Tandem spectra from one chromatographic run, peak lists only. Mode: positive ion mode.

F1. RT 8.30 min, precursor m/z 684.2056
149.0506: 12
167.0562: 20
221.0824: 12
223.0682: 9
225.0399: 13
226.0483: 9
239.0959: 33
240.1065: 7
268.9780: 6
281.0510: 12
282.0500: 8
285.0092: 23
286.0181: 10
299.0652: 29
300.0647: 10
341.0234: 15
342.0162: 7
342.9988: 6
355.0698: 35
356.0772: 9
359.0303: 100
360.0240: 16
361.0219: 13
400.9883: 12
419.0059: 7
429.0891: 44
430.0877: 14
431.0948: 7

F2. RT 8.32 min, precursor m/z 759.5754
172.1131: 8
180.1146: 12
181.0826: 8
184.0971: 9
202.0357: 9
206.0784: 10
208.1331: 11
260.1333: 9
262.1433: 8
279.2031: 9
306.1373: 21
327.2135: 11
354.6781: 10
362.1960: 27
364.2127: 9
372.2546: 8
382.2144: 11
418.2630: 10
423.2012: 16
424.1941: 8
499.4280: 9
516.8418: 10
535.3234: 17
561.3494: 8
647.4462: 23
648.4487: 10
650.4837: 8
759.5766: 100

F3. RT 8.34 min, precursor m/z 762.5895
134.0559: 15
135.1133: 16
184.0915: 20
260.1392: 20
262.1402: 22
286.1936: 15
306.1352: 29
334.1313: 15
336.2110: 22
380.2085: 27
392.2716: 18
408.2013: 28
418.2655: 17
419.2568: 14
423.1906: 20
426.2055: 21
448.3535: 26
492.3314: 24
494.3443: 14
535.3251: 41
538.3464: 41
604.4396: 14
647.4435: 18
648.4512: 33
650.4540: 36
759.5735: 100
760.5753: 80
762.5874: 88

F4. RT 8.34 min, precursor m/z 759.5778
242.1161: 5
253.0881: 7
262.1418: 7
286.1889: 5
288.1421: 7
346.2636: 6
352.1358: 7
362.1891: 13
376.2541: 6
406.1914: 6
408.1206: 5
423.2572: 8
424.2048: 6
426.2107: 6
436.2621: 5
474.3360: 6
504.3946: 7
518.3035: 7
535.3105: 19
536.3245: 17
538.3391: 12
539.3511: 6
604.4432: 7
647.4459: 21
650.4659: 24
706.5394: 6
755.6332: 7
759.5722: 100

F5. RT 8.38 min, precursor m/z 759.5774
181.1157: 6
206.1228: 5
210.0951: 5
244.1296: 5
260.1259: 10
272.2111: 5
288.1871: 12
297.2162: 6
306.1322: 11
327.2229: 6
352.1266: 14
362.2024: 8
380.2114: 10
405.1860: 8
423.1999: 7
426.2080: 6
492.3367: 6
494.3535: 8
535.3273: 13
536.3262: 8
604.4449: 9
605.4775: 6
647.4404: 29
648.4611: 15
649.4584: 10
650.4569: 9
690.5184: 6
759.5729: 100

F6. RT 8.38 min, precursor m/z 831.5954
151.0729: 6
170.0943: 11
191.1237: 12
208.1318: 11
226.9582: 19
239.1300: 9
247.0503: 7
263.0816: 8
268.0258: 8
283.0809: 8
287.1816: 11
303.1465: 7
307.0768: 6
326.1055: 6
374.2782: 9
376.1797: 6
377.1877: 8
495.2173: 7
523.3945: 7
534.2559: 8
590.3904: 6
607.3469: 7
608.3436: 9
719.4652: 28
720.4642: 26
721.4809: 7
828.5900: 7
831.5977: 100

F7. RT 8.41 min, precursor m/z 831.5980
112.1211: 9
246.0803: 11
260.1888: 8
261.0910: 7
265.0713: 7
267.0988: 7
283.0926: 7
308.0777: 12
316.1126: 11
326.9589: 7
335.1700: 10
352.9027: 8
355.0546: 7
427.2703: 8
515.4501: 8
519.2921: 9
589.3459: 7
590.3460: 10
607.3406: 31
608.3565: 9
646.3942: 16
654.9301: 9
663.3932: 12
719.4613: 21
720.4758: 9
759.6003: 7
761.5692: 8
831.5975: 100

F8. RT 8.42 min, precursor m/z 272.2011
132.0784: 7
146.0471: 4
159.0669: 41
171.1106: 4
172.0758: 15
173.0840: 9
175.0597: 11
183.0602: 6
184.0763: 19
185.0786: 3
186.0620: 8
188.0701: 8
191.8741: 5
198.0892: 12
201.0849: 5
237.1145: 5
270.1859: 29
272.2002: 100

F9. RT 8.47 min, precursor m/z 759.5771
79.0517: 5
94.0699: 3
99.0423: 3
135.1100: 5
173.0845: 4
181.0397: 4
191.0720: 6
253.0714: 6
260.1656: 6
286.1876: 4
291.1723: 4
294.1492: 4
314.2161: 5
381.2056: 4
391.2621: 4
392.2864: 5
405.1841: 4
418.2548: 6
423.2053: 16
517.1751: 5
517.3201: 5
518.3209: 6
535.3281: 39
536.3264: 15
647.4494: 20
648.4603: 11
758.0398: 4
759.5792: 100

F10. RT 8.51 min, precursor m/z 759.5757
181.0565: 5
189.1470: 5
208.8874: 5
216.9321: 7
270.2124: 6
273.2174: 6
279.1706: 11
286.1900: 6
288.1234: 7
293.0673: 5
306.1406: 6
327.1783: 6
402.2842: 6
405.1915: 6
423.2408: 6
451.3971: 9
486.3095: 6
517.3030: 10
535.3297: 26
536.3132: 14
538.3470: 8
606.5001: 6
647.4539: 41
648.4355: 15
649.4688: 6
650.5013: 6
691.5101: 5
759.5762: 100

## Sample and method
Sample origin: Pseudomonas aeruginosa
Acquired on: microTOF LC
This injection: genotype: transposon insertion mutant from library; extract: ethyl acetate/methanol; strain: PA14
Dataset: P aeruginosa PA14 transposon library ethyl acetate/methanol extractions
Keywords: proteomics
